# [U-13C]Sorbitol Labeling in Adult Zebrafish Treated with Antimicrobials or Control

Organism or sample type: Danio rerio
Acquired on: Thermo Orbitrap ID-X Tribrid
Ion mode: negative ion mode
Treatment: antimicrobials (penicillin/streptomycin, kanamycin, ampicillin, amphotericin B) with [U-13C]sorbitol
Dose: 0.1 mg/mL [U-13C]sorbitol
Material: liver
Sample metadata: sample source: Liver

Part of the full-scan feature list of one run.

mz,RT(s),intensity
151.043,376,4.7e3
155.004,377,2.6e3
178.815,377,3.3e3
198.074,378,4.0e3
364.087,378,3.1e3
123.902,378,6.4e4
147.030,378,4.5e3
345.080,379,2.8e3
167.851,379,2.6e3
126.031,380,2.8e3
85.029,380,2.7e3
114.936,380,1.6e4
173.424,380,2.9e3
318.061,380,2.9e3
141.019,381,1.0e4
82.041,383,2.8e3
80.917,384,4.7e3
102.056,384,3.9e3
114.936,386,1.8e4
96.970,386,7.5e3
283.078,387,3.3e3
196.073,388,6.4e4
120.038,388,2.9e4
117.020,388,2.6e3
121.031,389,2.2e4
202.079,389,7.4e3
110.025,389,3.2e3
147.030,390,3.9e3
116.035,390,3.5e3
101.061,390,2.7e3
283.079,390,3.0e3
248.150,391,7.2e3
146.046,392,2.7e3
173.424,393,3.2e3
117.056,393,2.6e3
157.123,395,2.4e4
127.001,395,3.0e3
120.038,397,2.7e4
115.040,397,6.7e3
147.030,397,5.3e3
171.102,398,3.3e3
135.045,398,2.9e3
111.020,398,3.3e3
116.973,399,2.6e3
106.041,400,4.2e3
136.863,401,2.9e3
142.020,401,2.2e4
174.992,401,3.3e3
112.999,403,6.7e3
143.021,403,3.6e3
114.936,404,1.7e4
223.068,404,3.4e3
146.082,405,1.7e4
220.119,406,3.3e4
147.030,406,5.2e3
250.087,406,3.2e3
159.066,406,2.6e3
222.135,406,5.9e4
187.092,406,1.5e4
138.023,406,9.7e3
223.020,406,3.3e3
95.025,406,2.6e3
147.946,407,7.0e3
143.991,407,4.8e3
127.001,407,3.3e3
223.138,408,2.9e3
68.996,409,4.0e4
100.004,409,2.7e3
94.981,409,5.1e4
221.066,410,1.1e4
149.944,410,4.2e3
105.019,410,3.3e3
155.005,410,2.8e3
137.036,410,2.6e3
125.900,411,3.3e4
98.025,411,4.3e3
166.054,411,3.2e3
172.958,412,3.3e3
252.074,412,1.0e4
99.006,413,3.7e3
128.010,413,3.5e3
173.424,413,2.9e3
122.025,413,2.8e3
136.863,413,3.4e3
83.025,414,2.0e4
114.936,414,1.9e4
141.013,415,3.3e3
181.071,415,3.0e3
102.056,415,3.3e3
201.025,416,7.5e3
124.040,416,3.7e3
146.969,416,2.9e3
120.038,417,2.6e4
121.029,417,6.4e3
146.968,417,6.1e3
111.020,417,5.0e3
147.030,417,4.0e3
109.041,417,2.5e3
162.982,418,4.1e4
217.003,418,4.9e4
141.020,421,1.1e4
83.025,421,6.9e3
82.041,421,5.5e3
87.045,421,3.7e3
120.038,421,2.7e4
87.045,422,5.1e3
116.973,422,3.1e3
113.989,422,2.9e3
114.936,424,1.9e4
103.004,424,3.4e3
121.944,424,7.2e3
147.030,424,5.0e3
103.003,426,5.1e3
119.947,426,3.8e4
120.038,426,2.0e4
99.020,427,3.9e3
173.423,427,3.2e3
177.905,427,2.5e3
96.970,427,3.9e4
218.034,427,3.0e3
101.024,429,2.6e4
71.014,429,3.3e3
157.087,429,2.8e3
96.970,429,4.2e4
120.038,429,2.5e4
136.863,429,4.3e3
215.039,429,4.1e3
102.056,430,3.4e4
239.077,430,3.3e4
71.014,430,5.2e3
113.024,430,1.2e4
215.027,430,3.1e3
180.059,431,5.1e3
181.071,431,4.0e3
89.026,431,3.6e3
127.897,432,1.2e4
152.883,432,4.0e3
88.041,432,3.1e3
136.863,432,3.0e3
214.065,433,8.4e3
215.037,433,4.8e3
150.886,433,3.4e3
215.039,433,3.7e3
114.936,434,4.1e4
82.041,434,3.5e3
156.998,434,2.6e3
141.020,435,1.2e4
116.934,435,1.1e4
160.843,435,2.9e3
103.004,435,2.7e3
105.019,436,3.0e3
180.030,437,7.3e3
136.863,437,5.0e3
132.868,438,2.8e4
92.025,438,2.5e3
88.040,439,1.6e4
113.989,439,3.5e3
134.865,440,1.0e4
141.013,440,3.3e3
243.056,440,2.8e3
116.929,441,2.4e3
113.025,442,4.0e3
120.038,442,2.4e4
174.957,442,1.8e4
88.004,443,3.6e3
106.041,443,3.6e3
218.006,443,2.5e3
121.031,444,4.6e3
114.019,444,2.9e3
141.020,445,8.0e3
170.833,445,5.0e3
156.998,445,3.8e3
120.038,447,2.1e4
356.171,447,2.5e3
124.984,448,2.5e3
119.037,448,1.7e4
215.037,448,4.1e3
78.959,448,3.1e3
172.830,449,2.9e3
149.045,450,5.5e3
156.998,450,3.3e3
137.892,450,3.1e3
75.009,450,3.0e3
99.020,450,2.7e3
116.973,451,4.2e3
118.001,452,3.7e3
195.088,452,3.7e3
118.969,452,2.5e3
173.009,453,1.2e4
167.836,453,1.1e4
130.957,453,6.7e3
329.152,453,5.3e3
116.929,453,3.6e3
88.004,453,3.5e3
82.041,453,3.4e3
322.123,453,3.2e3
210.949,453,2.5e3
226.996,453,4.9e3
136.863,453,3.2e3
232.915,453,2.8e3
132.954,453,2.8e3
125.900,454,4.1e4
94.925,454,3.2e4
169.834,454,9.2e3
96.922,454,3.2e3
70.946,455,3.7e3
146.867,455,2.8e3
150.889,455,2.8e3
94.925,455,4.0e4
116.004,455,6.9e3
132.900,455,3.7e3
144.869,455,3.7e3
72.943,455,2.9e3
195.811,456,2.0e4
161.045,456,1.9e4
215.027,456,3.9e3
280.070,456,2.7e3
116.972,456,7.8e3
160.842,456,7.2e3
143.071,456,3.9e3
116.935,456,2.6e3
136.892,457,4.2e4
135.895,457,1.0e4
169.835,457,8.7e3
162.839,457,7.9e3
171.832,457,5.5e3
197.808,458,2.5e4
98.967,458,2.4e4
187.061,458,7.6e3
153.868,458,4.5e3
197.038,458,3.8e3
184.927,458,3.5e3
199.805,458,9.8e3
167.013,458,3.8e3
155.911,458,3.1e3
201.802,458,2.5e3
239.077,459,3.7e4
316.116,459,4.6e3
310.096,459,4.2e3
256.994,459,3.0e3
192.958,459,2.7e3
125.900,459,3.4e4
161.045,459,2.5e4
218.042,459,3.7e3
101.061,459,3.2e3
118.970,459,3.1e3
338.109,459,2.8e3
134.897,460,3.6e3
96.971,460,2.8e3
172.831,460,2.4e3
143.035,461,1.9e4
113.024,461,1.5e4
71.014,461,8.7e3
156.998,461,3.3e3
173.424,461,3.1e3
215.027,461,2.8e3
155.865,461,2.6e3
101.024,461,3.5e4
182.930,461,7.7e3
150.889,461,3.1e3
211.946,461,2.9e3
92.928,462,5.2e4
209.949,462,2.1e4
199.035,462,3.6e3
141.020,463,1.3e4
155.005,463,3.2e3
119.037,464,1.7e4
125.900,465,4.1e4
168.836,465,3.7e3
151.043,465,3.6e3
256.238,465,2.5e3
99.006,465,3.1e3
150.890,465,3.1e3
208.934,466,4.0e3
111.020,466,2.8e3
180.031,466,2.5e3
136.863,467,3.6e3
119.947,468,3.9e4
235.953,468,3.4e3
88.040,468,6.3e4
94.981,468,3.3e4
116.928,468,4.0e3
115.040,468,3.3e3
173.424,468,3.0e3
98.972,468,2.6e3
136.863,469,3.4e3
151.043,469,3.3e3
96.976,470,2.8e3
130.051,471,2.6e4
117.019,471,8.7e3
141.020,471,8.1e3
141.013,471,2.8e3
174.992,471,2.6e3
188.021,471,5.9e3
88.039,471,4.6e3
168.078,472,4.3e3
141.022,472,3.4e3
113.989,472,2.8e3
297.108,473,4.8e3
201.027,473,3.7e3
168.036,473,2.7e3
124.041,473,2.7e3
136.863,474,2.5e3
212.065,475,1.3e4
166.039,475,5.9e3
297.110,475,3.0e3
248.975,475,3.0e3
134.896,475,2.6e3
116.072,475,3.9e3
89.037,476,3.7e3
131.059,476,7.3e3
112.052,478,2.4e4
261.132,478,2.0e4
392.202,478,6.2e3
128.036,478,3.4e3
147.031,478,2.6e3
147.030,478,1.0e4
101.061,478,2.7e3
165.040,479,3.0e3
125.900,480,2.8e4
113.000,481,3.2e3
283.114,481,1.0e4
88.043,482,5.9e3
215.039,483,4.2e3
121.031,483,3.1e3
116.935,483,2.9e3
141.020,484,8.1e3
188.020,484,4.3e3
152.044,484,3.0e3
170.043,484,3.7e3
201.027,484,3.2e3
215.041,485,3.2e3
248.975,485,3.1e3
125.900,485,3.7e4
129.056,485,2.7e3
75.009,487,1.0e4
119.947,487,3.3e3
136.863,487,3.3e3
173.424,487,2.7e3
156.998,487,3.8e3
119.054,487,3.5e3
96.976,487,3.4e3
74.025,488,5.7e3
317.120,488,3.6e3
98.972,489,2.9e3
242.079,490,7.1e3
101.025,490,5.0e3
179.046,490,3.0e3
109.041,490,2.9e3
316.117,490,3.8e4
134.895,490,1.0e4
87.003,490,3.6e3
149.944,490,3.1e3
130.062,491,5.9e4
120.038,491,2.2e4
78.959,491,4.1e3
173.082,491,3.2e3
203.030,491,2.4e3
125.900,491,3.9e4
74.025,491,1.8e4
82.041,491,2.8e3
200.054,491,2.6e3
203.028,492,3.8e3
123.989,492,2.7e3
114.936,493,2.4e4
141.020,493,9.0e3
125.900,494,3.8e4
98.025,494,5.0e3
87.009,494,4.8e3
99.020,494,4.1e3
94.981,494,4.5e4
119.947,494,7.8e3
159.066,494,2.7e3
82.041,495,5.3e3
121.031,495,4.8e3
76.970,495,3.7e3
174.992,495,3.1e3
68.996,496,4.1e4
99.007,496,2.7e3
76.970,496,2.5e3
114.019,496,2.5e3
99.006,496,4.0e3
171.030,496,3.1e3
136.892,496,2.5e3
223.019,496,2.4e3
141.020,497,1.1e4
129.056,497,6.0e3
121.031,497,4.9e3
288.034,497,4.1e3
96.976,497,2.9e3
94.981,497,3.5e4
114.936,497,2.4e4
82.041,497,3.5e3
143.021,497,3.0e3
143.991,497,2.8e3
78.959,497,2.5e3
125.900,498,3.8e4
174.957,498,3.7e4
162.982,498,3.6e4
156.991,498,2.0e4
